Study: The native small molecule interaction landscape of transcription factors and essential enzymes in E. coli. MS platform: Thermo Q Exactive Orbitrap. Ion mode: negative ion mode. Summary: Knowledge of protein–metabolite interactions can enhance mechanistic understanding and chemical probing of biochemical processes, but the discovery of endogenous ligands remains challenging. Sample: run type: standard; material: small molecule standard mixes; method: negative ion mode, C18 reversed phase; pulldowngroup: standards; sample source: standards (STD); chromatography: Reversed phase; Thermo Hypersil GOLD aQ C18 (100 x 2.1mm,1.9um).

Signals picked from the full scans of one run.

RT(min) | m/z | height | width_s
0.53 | 512.823 | 5.1e4 | 12
0.53 | 318.890 | 4.7e4 | 14
0.53 | 174.893 | 4.4e4 | 26
0.53 | 682.764 | 4.2e4 | 6
0.53 | 584.778 | 4.1e4 | 7
0.53 | 554.828 | 3.9e4 | 12
0.53 | 524.849 | 3.1e4 | 11
0.54 | 180.861 | 5.6e4 | 11
0.54 | 580.801 | 4.6e4 | 7
0.54 | 262.929 | 4.6e4 | 8
0.56 | 536.967 | 1.2e5 | 5
0.56 | 500.996 | 1.1e5 | 4
0.56 | 589.010 | 1.1e5 | 4
0.56 | 363.029 | 9.9e4 | 7
0.56 | 492.987 | 9.5e4 | 4
0.56 | 282.040 | 9.3e4 | 4
0.56 | 516.959 | 9.2e4 | 4
0.56 | 422.980 | 8.5e4 | 4
0.56 | 542.969 | 8.3e4 | 4
0.56 | 952.840 | 7.5e4 | 4
0.56 | 413.012 | 7.3e4 | 4
0.56 | 450.981 | 5.6e4 | 4
0.56 | 244.963 | 5.5e4 | 13
0.56 | 166.993 | 5.4e4 | 31
0.56 | 322.949 | 4.8e4 | 6
0.56 | 498.963 | 4.5e4 | 4
0.57 | 270.970 | 1.1e5 | 19
0.57 | 238.000 | 1.1e5 | 28
0.57 | 321.099 | 1.1e5 | 4
0.57 | 320.953 | 1.0e5 | 30
0.57 | 196.984 | 1.0e5 | 22
0.57 | 225.965 | 1.0e5 | 27
0.57 | 256.004 | 1.0e5 | 5
0.57 | 184.949 | 7.9e4 | 28
0.57 | 307.936 | 7.6e4 | 34
0.57 | 251.982 | 7.4e4 | 5
0.57 | 166.959 | 7.3e4 | 21
0.57 | 196.969 | 7.2e4 | 22
0.57 | 489.283 | 7.0e4 | 16
0.57 | 257.953 | 6.4e4 | 5
